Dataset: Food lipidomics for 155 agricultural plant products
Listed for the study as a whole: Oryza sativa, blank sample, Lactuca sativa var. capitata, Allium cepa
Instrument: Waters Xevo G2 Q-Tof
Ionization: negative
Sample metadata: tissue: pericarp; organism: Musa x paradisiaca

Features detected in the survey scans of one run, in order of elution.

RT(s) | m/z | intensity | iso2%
841 | 164.835 | 2.4e2 | -
842 | 160.842 | 5.5e2 | -
842 | 187.863 | 6.6e2 | -
842 | 132.869 | 6.9e2 | -
842 | 162.839 | 5.1e2 | -
843 | 276.743 | 2.6e2 | -
843 | 146.941 | 3.6e2 | -
843 | 130.041 | 1.9e2 | -
843 | 257.818 | 3.4e2 | -
843 | 137.011 | 3.0e2 | -
843 | 107.027 | 2.2e2 | -
843 | 219.847 | 6.5e2 | -
843 | 322.719 | 3.2e2 | -
844 | 143.865 | 4.1e2 | -
844 | 134.035 | 4.7e2 | -
844 | 144.882 | 3.5e2 | -
844 | 178.983 | 2.5e2 | -
844 | 199.802 | 3.4e2 | -
844 | 197.807 | 7.5e2 | -
844 | 182.915 | 5.4e2 | -
845 | 232.762 | 5.3e2 | -
845 | 187.859 | 5.0e2 | -
845 | 221.837 | 4.7e2 | -
845 | 180.922 | 5.0e2 | -
846 | 121.039 | 3.7e2 | -
846 | 148.049 | 1.9e2 | -
846 | 210.954 | 5.0e2 | -
846 | 257.814 | 3.8e2 | -
846 | 278.742 | 1.9e2 | -
846 | 203.933 | 6.4e2 | -
846 | 174.955 | 2.7e2 | -
846 | 100.933 | 2.0e2 | -
846 | 303.935 | 4.0e2 | -
847 | 142.884 | 3.2e2 | -
847 | 187.862 | 4.5e2 | -
847 | 136.862 | 3.2e2 | -
847 | 178.979 | 2.5e2 | -
847 | 189.857 | 4.0e2 | -
847 | 107.024 | 2.1e2 | -
847 | 257.822 | 2.0e2 | -
848 | 219.842 | 7.4e2 | -
848 | 146.034 | 4.8e2 | -
848 | 243.897 | 2.8e2 | -
848 | 109.041 | 6.5e2 | -
848 | 122.892 | 3.1e2 | -
848 | 178.976 | 2.4e2 | -
848 | 143.864 | 1.9e2 | -
848 | 276.738 | 2.4e2 | -
849 | 210.948 | 5.3e2 | -
849 | 278.740 | 2.8e2 | -
849 | 136.050 | 2.0e2 | -
849 | 221.840 | 6.5e2 | -
849 | 299.002 | 2.1e2 | -
850 | 136.863 | 2.8e2 | -
850 | 106.041 | 2.4e2 | -
850 | 214.881 | 6.0e2 | -
850 | 324.714 | 4.4e2 | -
850 | 141.866 | 3.9e2 | -
850 | 130.043 | 2.2e2 | -
850 | 187.860 | 7.4e2 | -
850 | 142.882 | 3.1e2 | -
850 | 170.889 | 2.1e2 | -
850 | 163.029 | 1.8e2 | -
851 | 136.860 | 2.4e2 | -
851 | 125.873 | 1.8e2 | -
851 | 199.804 | 4.0e2 | -
851 | 187.862 | 5.4e2 | -
851 | 189.857 | 3.9e2 | -
852 | 257.814 | 2.0e2 | -
852 | 141.870 | 6.9e2 | -
852 | 197.809 | 6.7e2 | -
852 | 125.035 | 2.4e2 | -
852 | 182.954 | 2.1e2 | -
852 | 322.714 | 4.6e2 | -
852 | 257.819 | 4.6e2 | -
853 | 107.023 | 3.0e2 | -
853 | 232.760 | 2.8e2 | -
853 | 134.867 | 5.3e2 | -
854 | 180.925 | 4.5e2 | -
854 | 199.808 | 2.7e2 | -
854 | 189.860 | 5.3e2 | -
854 | 341.046 | 4.0e2 | -
854 | 106.039 | 2.2e2 | -
855 | 164.836 | 2.4e2 | -
855 | 109.039 | 5.8e2 | -
855 | 261.893 | 2.7e2 | -
856 | 123.055 | 2.6e2 | -
856 | 214.877 | 2.6e2 | -
856 | 180.926 | 4.0e2 | -
856 | 130.042 | 2.4e2 | -
856 | 125.872 | 2.7e2 | -
856 | 134.864 | 5.5e2 | -
856 | 322.715 | 4.9e2 | -
856 | 100.936 | 3.1e2 | -
857 | 255.820 | 5.0e2 | -
857 | 121.041 | 3.0e2 | -
857 | 341.057 | 2.0e2 | -
857 | 168.887 | 6.0e2 | -
857 | 182.927 | 2.0e2 | -
858 | 178.975 | 3.4e2 | -
858 | 206.972 | 3.4e2 | -
858 | 303.940 | 2.8e2 | -
858 | 276.742 | 2.4e2 | -
858 | 146.960 | 3.2e2 | -
859 | 180.971 | 2.6e2 | -
859 | 122.891 | 2.8e2 | -
859 | 255.821 | 2.0e2 | -
859 | 341.052 | 3.4e2 | -
859 | 257.818 | 3.2e2 | -
859 | 187.860 | 6.4e2 | -
860 | 298.998 | 2.1e2 | -
860 | 189.855 | 5.1e2 | -
860 | 320.715 | 5.0e2 | -
860 | 164.838 | 4.2e2 | -
861 | 107.025 | 3.1e2 | -
861 | 180.836 | 7.1e2 | -
861 | 303.938 | 3.4e2 | -
861 | 160.843 | 5.9e2 | -
861 | 162.837 | 5.4e2 | -
861 | 214.883 | 3.5e2 | -
861 | 136.052 | 2.9e2 | -
861 | 106.043 | 2.9e2 | -
861 | 121.043 | 2.0e2 | -
862 | 180.921 | 5.0e2 | -
862 | 221.843 | 3.7e2 | -
863 | 148.050 | 2.0e2 | -
863 | 199.809 | 2.9e2 | -
863 | 160.840 | 4.2e2 | -
864 | 295.043 | 2.9e2 | -
864 | 257.816 | 1.8e2 | -
864 | 318.716 | 2.0e2 | -
864 | 125.871 | 2.6e2 | -
865 | 276.739 | 3.8e2 | -
865 | 182.920 | 3.1e2 | -
865 | 214.882 | 3.0e2 | -
865 | 144.882 | 2.6e2 | -
865 | 142.884 | 1.9e2 | -
865 | 127.870 | 1.8e2 | -
865 | 221.842 | 5.2e2 | -
865 | 109.038 | 4.7e2 | -
865 | 252.994 | 3.4e2 | -
865 | 136.858 | 4.1e2 | -
866 | 206.967 | 4.9e2 | -
866 | 324.717 | 3.2e2 | -
866 | 195.903 | 2.3e2 | -
866 | 107.026 | 1.9e2 | -
866 | 180.917 | 3.5e2 | -
866 | 134.037 | 2.7e2 | -
866 | 210.951 | 5.6e2 | -
866 | 236.760 | 2.1e2 | -
866 | 100.931 | 1.9e2 | -
867 | 189.858 | 2.5e2 | -
867 | 144.877 | 4.7e2 | -
867 | 669.448 | 2.0e2 | -
867 | 132.872 | 1.9e2 | -
868 | 261.891 | 4.3e2 | -
868 | 136.865 | 1.8e2 | -
868 | 168.885 | 5.4e2 | -
868 | 263.885 | 2.2e2 | -
870 | 182.920 | 3.8e2 | -
